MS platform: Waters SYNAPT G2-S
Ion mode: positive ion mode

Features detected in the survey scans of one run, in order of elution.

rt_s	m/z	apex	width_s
693	220.110	3.8e2	51
693	214.112	2.8e2	64
693	121.089	2.1e2	32
693	171.120	1.9e2	44
696	841.685	1.0e3	100
696	816.677	6.2e2	36
696	180.102	3.2e2	59
696	361.147	3.2e2	47
696	688.194	2.9e2	23
696	307.155	2.7e2	28
696	199.094	2.5e2	103
701	747.642	4.5e2	28
701	758.213	4.5e2	16
701	794.706	4.3e2	36
701	796.709	3.1e2	60
701	336.128	3.0e2	43
701	803.664	3.0e2	28
701	165.139	2.4e2	28
701	833.642	2.1e2	31
701	323.183	2.1e2	31
701	827.705	2.0e2	28
704	149.082	5.2e2	39
704	814.646	5.1e2	52
704	836.673	5.0e2	31
704	355.069	4.1e2	24
704	304.299	3.9e2	31
704	684.622	3.4e2	60
704	161.108	2.8e2	79
704	179.117	2.2e2	15
704	799.607	2.1e2	31
708	162.103	6.9e2	134
708	139.088	6.7e2	20
708	604.536	6.7e2	100
708	847.662	5.4e2	44
708	843.719	5.0e2	64
708	190.108	3.2e2	80
708	203.129	3.0e2	43
708	181.096	2.9e2	20
708	122.072	2.8e2	79
708	774.625	2.8e2	64
708	191.129	2.8e2	155
708	787.666	2.7e2	87
712	758.217	1.5e3	20
712	787.609	1.2e3	24
712	773.652	1.2e3	79
712	271.151	1.1e3	251
712	469.328	1.0e3	20
712	671.576	9.7e2	20
712	801.671	5.3e2	28
712	178.134	4.5e2	123
712	825.731	4.5e2	79
712	239.087	4.3e2	56
712	439.377	4.0e2	111
712	666.986	4.0e2	33
712	192.112	3.8e2	92
712	831.643	3.5e2	23
712	699.624	3.1e2	75
712	685.629	3.1e2	28
712	789.642	2.7e2	47
712	291.192	2.7e2	70
712	786.606	2.4e2	36
712	327.179	2.1e2	24
712	124.076	2.1e2	47
712	820.744	2.0e2	39
712	231.128	2.0e2	36
716	187.126	1.1e3	215
716	331.209	9.7e2	195
716	740.661	8.9e2	91
716	166.098	8.5e2	115
716	787.637	7.6e2	59
716	551.502	5.5e2	95
716	317.120	4.9e2	142
716	840.661	4.0e2	24
716	370.355	3.8e2	20
716	684.629	3.4e2	95
716	166.109	2.9e2	118
716	309.166	2.7e2	75
716	719.606	2.6e2	88
716	136.076	2.6e2	108
716	373.120	2.4e2	28
721	301.140	9.7e2	56
721	243.118	7.7e2	28
721	832.236	5.0e2	36
721	836.681	3.4e2	62
721	207.112	3.3e2	36
721	156.080	3.2e2	92
721	689.533	3.1e2	60
721	786.658	2.8e2	39
721	779.693	2.7e2	39
721	194.128	2.6e2	92
721	262.113	2.4e2	72
721	817.654	2.1e2	24
724	216.128	6.7e2	31
724	711.625	4.6e2	32
724	623.502	4.4e2	28
724	255.119	3.9e2	20
724	200.237	3.8e2	116
724	425.134	3.6e2	51
724	759.207	3.3e2	36
724	834.242	2.8e2	20
724	845.669	2.7e2	83
724	600.505	2.3e2	56
724	849.743	2.2e2	31
729	761.597	8.0e2	47
729	842.683	6.9e2	79
729	329.228	4.2e2	95
729	164.118	3.9e2	191
729	649.512	3.2e2	31
729	579.529	2.6e2	67
732	138.103	8.8e2	243
732	839.634	4.8e2	116
732	188.118	4.0e2	115
732	659.593	4.0e2	68
732	229.104	3.2e2	84
732	161.107	3.1e2	72
732	184.111	2.9e2	56
732	762.591	2.8e2	33
732	788.648	2.7e2	15
732	167.092	2.6e2	64
732	283.226	2.6e2	47
732	290.072	2.0e2	23
736	144.081	5.6e2	251
736	107.061	4.6e2	124
736	813.688	4.6e2	75
736	521.454	3.5e2	71
736	523.471	3.4e2	67
736	192.175	3.3e2	64
736	291.158	3.1e2	36
736	368.424	2.7e2	75
736	168.114	2.7e2	23
736	162.128	2.5e2	16
740	355.284	1.5e3	24
740	111.092	8.3e2	87
740	757.629	5.9e2	108
740	327.252	5.9e2	33
740	785.612	5.4e2	41
740	495.440	4.8e2	36
740	752.667	4.5e2	88
740	778.688	4.5e2	107
740	164.144	3.7e2	131
740	493.424	3.4e2	103
740	232.169	3.3e2	52
740	152.082	2.8e2	103
740	269.135	2.6e2	67
740	200.183	2.2e2	64
740	781.710	1.9e2	31
744	842.697	9.6e2	92
744	355.151	7.6e2	16
744	844.714	6.3e2	51
744	109.076	5.9e2	214
744	150.102	5.7e2	91
744	839.671	4.9e2	51
744	227.126	4.7e2	84
744	114.092	4.6e2	191
744	837.735	4.2e2	64
744	811.670	3.3e2	51
744	221.115	3.3e2	127
744	179.118	3.0e2	64
744	831.637	2.7e2	24
748	771.606	7.8e2	16
748	163.098	7.8e2	143
748	829.697	6.3e2	31
748	280.096	5.2e2	71
748	754.688	5.1e2	88
748	399.249	4.5e2	111
748	589.479	4.5e2	67
748	153.102	3.9e2	127
748	167.117	3.7e2	92
748	157.084	3.1e2	87
748	284.331	2.6e2	127
748	171.120	2.5e2	23
748	814.625	2.2e2	39
752	171.100	9.6e2	67
752	802.659	7.7e2	51
752	332.331	6.3e2	159
752	824.725	4.9e2	72
752	258.278	4.7e2	95
752	746.599	2.8e2	43
752	178.098	2.1e2	64
756	618.516	6.5e2	83
756	819.732	5.9e2	52
756	816.689	4.9e2	28
756	287.146	4.2e2	56
756	703.548	4.0e2	52
756	786.669	3.7e2	44
756	811.602	3.2e2	100
756	149.108	2.8e2	72
756	299.110	2.5e2	28
756	812.725	2.5e2	43
756	207.124	2.3e2	47
760	575.501	1.3e3	107
760	615.497	9.6e2	116
760	177.114	6.1e2	84
760	836.730	5.3e2	51
760	803.652	4.7e2	48
760	150.092	3.6e2	100
760	847.749	3.6e2	39
760	805.707	3.4e2	103
760	846.292	3.0e2	48
760	375.215	3.0e2	48
